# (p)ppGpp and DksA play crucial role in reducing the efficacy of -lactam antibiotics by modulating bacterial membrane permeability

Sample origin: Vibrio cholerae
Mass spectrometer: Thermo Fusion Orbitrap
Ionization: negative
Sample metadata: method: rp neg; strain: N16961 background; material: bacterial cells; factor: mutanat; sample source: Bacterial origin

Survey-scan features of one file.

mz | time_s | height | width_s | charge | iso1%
137.8989 | 148 | 6.6e3 | 119 | - | -
240.9028 | 148 | 6.4e3 | 113 | - | -
134.9878 | 148 | 6.1e3 | 35 | - | -
170.9434 | 148 | 4.2e3 | 21 | - | -
163.9134 | 148 | 3.3e3 | 28 | - | -
161.8756 | 148 | 3.1e3 | 39 | - | -
228.9603 | 150 | 2.3e4 | 209 | - | -
224.9088 | 150 | 8.7e3 | 120 | - | -
311.0499 | 150 | 7.6e3 | 12 | - | -
387.9850 | 150 | 5.5e3 | 11 | - | -
165.8943 | 150 | 4.1e3 | 39 | - | -
246.9653 | 150 | 3.8e3 | 62 | - | -
148.0614 | 152 | 6.5e3 | 145 | - | -
365.8889 | 152 | 5.3e3 | 12 | - | -
262.9119 | 152 | 5.3e3 | 57 | - | -
165.8438 | 152 | 4.6e3 | 27 | - | -
443.8311 | 152 | 4.3e3 | 30 | - | -
387.8757 | 152 | 3.9e3 | 55 | - | -
536.8229 | 152 | 3.3e3 | 12 | - | -
316.8747 | 152 | 2.8e3 | 16 | - | -
127.0399 | 154 | 2.8e4 | 18 | - | -
72.9929 | 154 | 1.7e4 | 170 | - | -
171.0298 | 154 | 1.7e4 | 14 | - | -
307.8562 | 154 | 1.4e4 | 101 | - | -
197.8898 | 154 | 1.3e4 | 133 | - | -
391.8879 | 154 | 5.9e3 | 32 | - | -
179.9811 | 154 | 5.4e3 | 28 | - | -
186.9295 | 154 | 5.2e3 | 73 | - | -
118.9325 | 154 | 4.8e3 | 41 | - | -
263.8557 | 154 | 4.6e3 | 34 | - | -
359.8711 | 154 | 4.3e3 | 58 | - | -
112.0038 | 154 | 3.9e3 | 14 | - | -
363.8931 | 154 | 3.8e3 | 50 | - | -
267.8481 | 155 | 3.5e4 | 173 | - | -
132.8677 | 155 | 3.2e4 | 12 | - | -
134.0471 | 155 | 3.1e4 | 18 | - | -
260.9165 | 155 | 1.1e4 | 97 | - | -
142.9961 | 155 | 9.5e3 | 97 | - | -
122.8940 | 155 | 7.0e3 | 96 | - | -
91.2349 | 155 | 6.6e3 | 12 | - | -
193.0118 | 155 | 5.9e3 | 14 | - | -
173.1182 | 155 | 5.5e3 | 113 | - | -
414.7896 | 155 | 5.1e3 | 30 | - | -
214.8926 | 155 | 5.0e3 | 81 | - | -
250.9210 | 155 | 4.0e3 | 76 | - | -
327.8774 | 155 | 3.8e3 | 44 | - | -
292.8701 | 155 | 3.6e3 | 11 | - | -
209.9269 | 155 | 3.4e3 | 19 | - | -
159.8600 | 155 | 3.2e3 | 30 | - | -
74.0245 | 155 | 3.1e3 | 11 | - | -
275.8799 | 157 | 2.3e4 | 177 | - | -
125.8730 | 157 | 2.3e4 | 96 | - | -
127.8701 | 157 | 1.3e4 | 101 | - | -
187.8735 | 157 | 1.3e4 | 88 | - | -
161.8498 | 157 | 1.1e4 | 46 | - | -
163.8468 | 157 | 1.1e4 | 85 | - | -
324.8810 | 157 | 8.2e3 | 35 | - | -
189.8706 | 157 | 7.9e3 | 99 | - | -
223.9629 | 157 | 6.7e3 | 85 | - | -
261.0284 | 157 | 5.2e3 | 9 | - | -
177.8447 | 157 | 4.0e3 | 21 | - | -
257.9549 | 157 | 3.9e3 | 34 | - | -
160.8437 | 157 | 3.7e3 | 67 | - | -
206.8402 | 157 | 3.5e3 | 12 | - | -
123.0198 | 157 | 2.8e3 | 23 | - | -
289.8857 | 159 | 7.4e3 | 126 | - | -
196.9439 | 159 | 5.3e3 | 50 | - | -
291.8652 | 159 | 4.0e3 | 32 | - | -
211.8309 | 159 | 3.5e3 | 11 | - | -
94.9948 | 159 | 3.3e3 | 32 | - | -
162.9334 | 159 | 3.2e3 | 11 | - | -
155.8655 | 159 | 3.0e3 | 27 | - | -
268.8480 | 159 | 2.6e3 | 14 | - | -
266.8509 | 161 | 4.9e3 | 64 | - | -
297.8619 | 161 | 3.7e3 | 21 | - | -
250.1450 | 161 | 2.7e3 | 18 | - | -
216.9373 | 161 | 2.5e3 | 30 | - | -
393.8499 | 161 | 2.5e3 | 7 | - | -
275.0100 | 162 | 1.8e4 | 9 | - | -
199.8994 | 162 | 8.8e3 | 78 | - | -
321.0154 | 162 | 8.7e3 | 7 | - | -
146.9340 | 162 | 4.7e3 | 64 | - | -
507.8762 | 162 | 4.5e3 | 30 | - | -
193.0354 | 162 | 4.4e3 | 41 | - | -
158.0458 | 162 | 4.1e3 | 35 | - | -
170.9435 | 162 | 3.4e3 | 12 | - | -
418.8457 | 162 | 3.0e3 | 14 | - | -
211.9466 | 162 | 2.8e3 | 18 | - | -
324.8589 | 162 | 2.8e3 | 14 | - | -
276.0177 | 164 | 6.6e3 | 7 | - | -
342.9974 | 164 | 5.7e3 | 7 | - | -
248.8873 | 164 | 4.6e3 | 62 | - | -
139.0399 | 164 | 3.7e3 | 14 | - | -
191.9311 | 164 | 3.7e3 | 14 | - | -
509.7963 | 164 | 3.5e3 | 41 | - | -
215.1289 | 164 | 3.2e3 | 19 | - | -
437.8489 | 164 | 2.7e3 | 27 | - | -
90.9933 | 166 | 2.1e4 | 7 | - | -
91.0141 | 166 | 2.0e4 | 16 | - | -
292.9090 | 166 | 1.0e4 | 99 | - | -
220.1469 | 166 | 8.5e3 | 184 | - | -
200.0564 | 166 | 6.0e3 | 12 | - | -
114.9897 | 166 | 5.9e3 | 92 | - | -
360.0717 | 166 | 4.2e3 | 14 | - | -
265.8900 | 166 | 3.3e3 | 27 | - | -
303.8963 | 166 | 3.0e3 | 11 | - | -
377.0056 | 166 | 2.9e3 | 14 | - | -
125.0242 | 166 | 2.9e3 | 9 | - | -
258.9520 | 166 | 2.8e3 | 12 | - | -
164.9474 | 168 | 1.2e4 | 92 | - | -
256.8934 | 168 | 1.2e4 | 103 | - | -
297.0859 | 168 | 1.1e4 | 12 | - | -
188.8613 | 168 | 4.5e3 | 58 | - | -
446.9063 | 168 | 3.6e3 | 19 | - | -
150.9343 | 168 | 3.3e3 | 18 | - | -
296.9478 | 168 | 3.1e3 | 21 | - | -
475.8375 | 168 | 2.6e3 | 27 | - | -
277.8769 | 170 | 9.0e3 | 122 | - | -
234.8558 | 170 | 7.5e3 | 41 | - | -
218.8764 | 170 | 4.5e3 | 34 | - | -
115.0035 | 170 | 2.5e3 | 7 | - | -
88.9879 | 171 | 1.2e4 | 57 | - | -
613.1522 | 171 | 5.6e3 | 16 | - | -
257.9190 | 171 | 4.1e3 | 37 | - | -
282.8802 | 171 | 3.4e3 | 9 | - | -
304.8694 | 171 | 3.4e3 | 18 | - | -
112.0402 | 171 | 3.3e3 | 12 | - | -
159.8867 | 171 | 2.9e3 | 19 | - | -
90.9937 | 173 | 1.3e4 | 12 | - | -
185.8656 | 173 | 7.4e3 | 73 | - | -
355.9951 | 173 | 5.2e3 | 11 | - | -
369.8440 | 173 | 4.0e3 | 51 | - | -
177.8447 | 173 | 3.8e3 | 58 | - | -
311.9438 | 173 | 3.0e3 | 14 | - | -
179.8418 | 173 | 2.6e3 | 21 | - | -
279.0601 | 175 | 1.5e4 | 14 | - | -
325.0655 | 175 | 1.0e4 | 12 | - | -
239.0675 | 175 | 7.1e3 | 12 | - | -
141.0192 | 175 | 4.1e3 | 42 | - | -
362.0508 | 175 | 3.6e3 | 19 | - | -
158.8466 | 175 | 3.4e3 | 25 | - | -
226.9003 | 175 | 2.9e3 | 16 | - | -
103.0399 | 177 | 2.5e4 | 14 | - | -
201.8021 | 177 | 7.6e3 | 41 | - | -
201.0383 | 177 | 6.8e3 | 9 | - | -
153.8999 | 177 | 4.9e3 | 83 | - | -
194.8557 | 177 | 4.9e3 | 80 | - | -
342.0557 | 177 | 4.7e3 | 12 | - | -
315.0368 | 177 | 4.1e3 | 9 | - | -
269.9066 | 177 | 4.1e3 | 67 | - | -
152.9254 | 177 | 2.9e3 | 23 | - | -
119.9468 | 178 | 3.4e4 | 14 | - | -
162.9823 | 178 | 2.7e4 | 9 | - | -
161.0454 | 178 | 2.7e4 | 11 | - | -
207.9187 | 178 | 1.7e4 | 324 | - | -
289.1043 | 178 | 1.2e4 | 14 | - | -
205.0354 | 178 | 7.8e3 | 12 | - | -
91.2347 | 178 | 5.6e3 | 25 | - | -
347.0474 | 178 | 5.1e3 | 9 | - | -
159.8937 | 178 | 4.0e3 | 32 | - | -
264.9346 | 178 | 3.0e3 | 19 | - | -
501.9120 | 178 | 2.6e3 | 14 | - | -
215.8869 | 180 | 1.4e4 | 9 | - | -
217.8840 | 180 | 1.1e4 | 11 | - | -
118.9924 | 180 | 1.1e4 | 11 | - | -
271.9214 | 180 | 9.4e3 | 9 | - | -
311.8521 | 180 | 2.9e3 | 35 | - | -
134.0471 | 182 | 3.0e4 | 44 | - | -
252.9969 | 182 | 2.1e4 | 9 | - | -
261.8926 | 182 | 1.5e4 | 11 | - | -
251.8637 | 182 | 1.3e4 | 9 | - | -
263.8896 | 182 | 1.2e4 | 9 | - | -
281.9502 | 182 | 1.1e4 | 7 | - | -
164.9570 | 182 | 1.1e4 | 168 | - | -
253.8608 | 182 | 1.1e4 | 9 | - | -
235.9446 | 182 | 1.1e4 | 9 | - | -
225.9157 | 182 | 8.9e3 | 7 | - | -
136.8629 | 182 | 8.6e3 | 28 | - | -
311.8751 | 182 | 8.5e3 | 11 | - | -
313.8720 | 182 | 6.5e3 | 11 | - | -
456.8788 | 182 | 4.5e3 | 67 | - | -
331.9326 | 182 | 4.1e3 | 9 | - | -
111.0086 | 182 | 3.9e3 | 25 | - | -
288.9367 | 182 | 3.4e3 | 28 | - | -
247.8926 | 182 | 2.6e3 | 19 | - | -
655.1092 | 184 | 1.1e4 | 25 | - | -
228.0514 | 184 | 9.8e3 | 11 | - | -
664.0565 | 184 | 8.3e3 | 23 | - | -
330.8994 | 184 | 4.1e3 | 96 | - | -
107.9937 | 184 | 3.5e3 | 19 | - | -
91.0546 | 184 | 2.6e3 | 12 | - | -
246.0620 | 185 | 3.1e4 | 12 | - | -
115.9205 | 185 | 2.8e4 | 21 | - | -
268.0441 | 185 | 5.6e3 | 11 | - | -
291.8652 | 185 | 3.4e3 | 23 | - | -
329.8385 | 185 | 3.4e3 | 9 | - | -
124.8944 | 185 | 3.4e3 | 21 | - | -
104.9282 | 185 | 3.2e3 | 39 | - | -
257.9549 | 185 | 3.2e3 | 12 | - | -
254.9171 | 185 | 3.0e3 | 14 | - | -
90.7736 | 187 | 5.5e3 | 44 | - | -
350.8584 | 187 | 5.2e3 | 74 | - | -
282.8802 | 187 | 5.2e3 | 37 | - | -
247.8849 | 187 | 3.6e3 | 18 | - | -
410.8125 | 187 | 3.2e3 | 11 | - | -
105.9357 | 187 | 2.9e3 | 21 | - | -
146.9232 | 189 | 2.5e4 | 39 | - | -
670.1652 | 189 | 9.5e3 | 14 | - | -
195.9679 | 189 | 9.1e3 | 73 | - | -
172.8678 | 189 | 7.0e3 | 126 | - | -
218.0493 | 189 | 7.0e3 | 9 | - | -
218.0671 | 189 | 4.8e3 | 9 | - | -
511.7925 | 189 | 4.2e3 | 69 | - | -
286.9084 | 189 | 4.1e3 | 74 | - | -
391.8880 | 189 | 3.9e3 | 42 | - | -
337.0445 | 189 | 3.7e3 | 11 | - | -
139.0036 | 189 | 2.9e3 | 16 | - | -
628.0571 | 189 | 2.5e3 | 12 | - | -
127.0148 | 191 | 1.8e4 | 445 | - | -
160.8926 | 191 | 4.7e3 | 34 | - | -
195.8551 | 191 | 4.6e3 | 19 | - | -
174.8871 | 191 | 4.3e3 | 60 | - | -
94.9948 | 191 | 3.5e3 | 27 | - | -
201.1133 | 191 | 3.4e3 | 19 | - | -
368.8900 | 191 | 3.3e3 | 11 | - | -
219.8627 | 193 | 7.6e3 | 106 | - | -
163.9287 | 193 | 6.5e3 | 152 | - | -
91.0134 | 193 | 6.2e3 | 16 | - | -
433.8370 | 193 | 4.6e3 | 69 | - | -
277.0119 | 193 | 2.7e3 | 16 | - | -
132.8677 | 194 | 3.0e4 | 57 | - | -
90.9926 | 194 | 1.4e4 | 21 | - | -
165.8439 | 194 | 4.1e3 | 11 | - | -
384.8623 | 194 | 3.7e3 | 19 | - | -
314.8519 | 194 | 3.3e3 | 23 | - | -
128.8778 | 194 | 2.9e3 | 14 | - | -
297.8273 | 194 | 2.7e3 | 14 | - | -
91.0145 | 196 | 1.6e4 | 11 | - | -
91.2349 | 196 | 9.4e3 | 19 | - | -
90.7729 | 196 | 7.9e3 | 71 | - | -
492.8058 | 196 | 6.7e3 | 46 | - | -
297.9008 | 196 | 5.8e3 | 189 | - | -
369.8613 | 196 | 4.4e3 | 25 | - | -
274.8590 | 196 | 4.2e3 | 35 | - | -
264.9345 | 196 | 4.2e3 | 11 | - | -
235.9088 | 196 | 4.0e3 | 18 | - | -
118.9323 | 196 | 3.4e3 | 9 | - | -
296.9478 | 196 | 3.4e3 | 9 | - | -
393.8500 | 196 | 3.4e3 | 14 | - | -
115.0035 | 196 | 2.8e3 | 11 | - | -
136.8629 | 198 | 1.1e4 | 19 | - | -
320.9039 | 198 | 7.4e3 | 150 | - | -
220.8452 | 198 | 4.8e3 | 80 | - | -
343.9062 | 198 | 3.8e3 | 65 | - | -
199.0975 | 198 | 3.7e3 | 41 | - | -
429.8601 | 198 | 3.6e3 | 21 | - | -
165.9291 | 198 | 3.2e3 | 9 | - | -
171.8314 | 198 | 2.3e3 | 11 | - | -
299.9193 | 200 | 1.5e4 | 440 | - | -
169.8336 | 200 | 7.2e3 | 65 | - | -
274.1410 | 200 | 5.8e3 | 7 | - | -
375.8438 | 200 | 5.5e3 | 65 | - | -
136.8944 | 200 | 4.5e3 | 65 | - | -
125.0354 | 200 | 4.1e3 | 19 | - | -
288.9366 | 200 | 4.0e3 | 30 | - | -
342.8249 | 200 | 3.7e3 | 18 | - | -
438.8740 | 200 | 3.3e3 | 41 | - | -
209.8338 | 201 | 2.0e4 | 99 | - | -
85.0293 | 201 | 4.8e3 | 44 | - | -
181.9471 | 201 | 3.4e3 | 30 | - | -
277.9067 | 201 | 3.0e3 | 16 | - | -
123.0198 | 201 | 3.0e3 | 12 | - | -
484.8346 | 201 | 2.6e3 | 18 | - | -
182.8966 | 203 | 6.4e3 | 126 | - | -
307.8959 | 203 | 4.9e3 | 212 | - | -
365.8494 | 203 | 4.2e3 | 97 | - | -
159.9862 | 203 | 3.3e3 | 12 | - | -
186.9340 | 203 | 3.3e3 | 23 | - | -
433.8715 | 203 | 3.2e3 | 25 | - | -
257.9550 | 203 | 3.1e3 | 12 | - | -
281.8542 | 203 | 3.1e3 | 16 | - | -
111.0086 | 203 | 2.9e3 | 12 | - | -
102.0195 | 205 | 2.8e4 | 67 | - | -
375.8781 | 205 | 1.6e4 | 317 | - | -
146.9613 | 205 | 1.3e4 | 53 | - | -
191.8550 | 205 | 1.1e4 | 104 | - | -
163.8973 | 205 | 1.0e4 | 131 | - | -
90.9952 | 205 | 9.8e3 | 19 | - | -
156.8947 | 205 | 4.2e3 | 69 | - | -
556.8163 | 205 | 3.9e3 | 62 | - | -
156.0301 | 205 | 3.2e3 | 16 | - | -
112.0038 | 205 | 2.9e3 | 18 | - | -
158.8930 | 205 | 2.9e3 | 16 | - | -
144.0301 | 205 | 2.3e3 | 14 | - | -
257.0781 | 207 | 3.0e4 | 11 | - | -
213.0041 | 207 | 6.6e3 | 9 | - | -
176.9604 | 207 | 3.0e3 | 30 | - | -
420.8690 | 207 | 3.0e3 | 25 | - | -
106.9435 | 207 | 3.0e3 | 25 | - | -
163.9134 | 207 | 2.5e3 | 12 | - | -
136.8628 | 208 | 7.7e3 | 19 | - | -
374.9068 | 208 | 4.3e3 | 44 | - | -
300.9025 | 208 | 3.9e3 | 41 | - | -
385.8680 | 208 | 3.7e3 | 32 | - | -
179.8418 | 208 | 3.4e3 | 30 | - | -
325.9066 | 208 | 3.4e3 | 18 | - | -
332.1467 | 208 | 3.4e3 | 7 | - | -
237.9078 | 210 | 5.7e3 | 90 | - | -
507.8761 | 210 | 4.4e3 | 41 | - | -
165.8943 | 210 | 3.3e3 | 23 | - | -
703.1387 | 210 | 3.1e3 | 18 | - | -
112.9991 | 212 | 1.6e4 | 159 | - | -
209.9491 | 212 | 1.5e4 | 168 | - | -
146.0457 | 212 | 3.9e3 | 64 | - | -
437.8487 | 212 | 3.3e3 | 19 | - | -
329.8387 | 212 | 3.0e3 | 23 | - | -
188.0564 | 214 | 8.2e3 | 9 | - | -
475.8374 | 214 | 4.2e3 | 32 | - | -
257.9191 | 214 | 3.6e3 | 55 | - | -
429.8600 | 214 | 3.4e3 | 9 | - | -
115.9205 | 216 | 3.3e4 | 21 | - | -
100.0038 | 216 | 5.5e3 | 193 | - | -
196.9439 | 216 | 4.8e3 | 58 | - | -
174.8287 | 216 | 4.4e3 | 12 | - | -
247.8849 | 216 | 4.3e3 | 19 | - | -
304.9140 | 216 | 4.1e3 | 39 | - | -
266.8510 | 216 | 3.9e3 | 25 | - | -
158.0458 | 216 | 3.2e3 | 16 | - | -
159.8938 | 216 | 3.2e3 | 14 | - | -
371.9012 | 217 | 2.9e4 | 246 | - | -
90.9929 | 217 | 1.4e4 | 21 | - | -
269.8452 | 217 | 6.6e3 | 90 | - | -
749.1333 | 217 | 6.1e3 | 16 | - | -
261.8134 | 217 | 4.1e3 | 34 | - | -
118.9326 | 217 | 2.9e3 | 30 | - | -
135.0311 | 217 | 2.8e3 | 12 | - | -
443.8656 | 219 | 9.8e3 | 97 | - | -
248.8872 | 219 | 5.0e3 | 14 | - | -
126.8808 | 219 | 4.4e3 | 156 | - | -
151.0400 | 219 | 2.6e3 | 25 | - | -
165.8438 | 219 | 2.5e3 | 14 | - | -
335.8912 | 221 | 2.0e4 | 282 | - | -
158.8466 | 221 | 4.2e3 | 83 | - | -
244.9856 | 221 | 4.0e3 | 37 | - | -
146.9232 | 223 | 2.4e4 | 30 | - | -
378.0980 | 223 | 1.1e4 | 7 | - | -
163.0400 | 223 | 9.5e3 | 16 | - | -
689.0883 | 223 | 9.2e3 | 35 | - | -
184.9159 | 223 | 9.1e3 | 101 | - | -
361.8724 | 223 | 5.3e3 | 92 | - | -
174.8290 | 223 | 3.9e3 | 12 | - | -
141.0192 | 223 | 3.8e3 | 41 | - | -
268.8480 | 223 | 3.7e3 | 23 | - | -
244.8847 | 223 | 3.3e3 | 18 | - | -
369.8439 | 223 | 2.8e3 | 23 | - | -
679.0994 | 224 | 7.7e3 | 39 | - | -
388.8914 | 224 | 7.6e3 | 145 | - | -
141.8680 | 224 | 7.5e3 | 83 | - | -
178.0873 | 224 | 6.2e3 | 19 | - | -
143.8650 | 224 | 4.8e3 | 106 | - | -
117.9357 | 224 | 4.6e3 | 41 | - | -
118.9923 | 224 | 2.9e3 | 12 | - | -
259.1301 | 226 | 2.2e4 | 7 | - | -
300.9025 | 226 | 4.7e3 | 9 | - | -
257.9549 | 226 | 4.6e3 | 19 | - | -
269.9065 | 226 | 3.3e3 | 23 | - | -
357.8731 | 226 | 3.1e3 | 12 | - | -
136.8629 | 228 | 7.0e3 | 19 | - | -
172.0978 | 228 | 3.4e3 | 11 | - | -
102.0195 | 230 | 2.7e4 | 291 | - | -
403.8788 | 230 | 5.3e3 | 113 | - | -
362.9411 | 230 | 5.2e3 | 37 | - | -
316.8747 | 230 | 4.2e3 | 48 | - | -
144.0665 | 231 | 2.0e4 | 23 | - | -
112.9991 | 231 | 1.8e4 | 195 | - | -
551.5844 | 231 | 7.6e3 | 12 | - | -
217.8502 | 231 | 6.0e3 | 124 | - | -
238.1086 | 231 | 5.6e3 | 41 | - | -
172.8320 | 231 | 4.1e3 | 27 | - | -
334.8803 | 231 | 3.7e3 | 41 | - | -
74.0245 | 231 | 2.6e3 | 12 | - | -
90.9931 | 233 | 1.7e4 | 7 | - | -
68.9955 | 233 | 4.0e3 | 14 | - | -
721.1278 | 233 | 3.0e3 | 11 | - | -
263.8557 | 235 | 4.4e3 | 51 | - | -
319.8275 | 235 | 3.7e3 | 19 | - | -
281.8540 | 235 | 3.3e3 | 23 | - | -
465.0398 | 237 | 2.9e4 | 16 | - | -
135.0310 | 237 | 6.4e3 | 7 | - | -
593.1562 | 237 | 6.0e3 | 11 | - | -
171.0298 | 237 | 5.3e3 | 23 | - | -
932.0907 | 237 | 4.6e3 | 11 | - | -
113.9260 | 237 | 3.3e3 | 28 | - | -
900.1580 | 239 | 2.5e4 | 18 | 1 | 40
440.0882 | 239 | 2.4e4 | 12 | - | -
440.5892 | 239 | 5.2e3 | 16 | - | -
133.0141 | 239 | 3.4e3 | 25 | - | -
630.1174 | 240 | 9.6e3 | 12 | 2 | 66
229.9373 | 240 | 6.3e3 | 161 | - | -
155.0349 | 240 | 4.2e3 | 30 | - | -
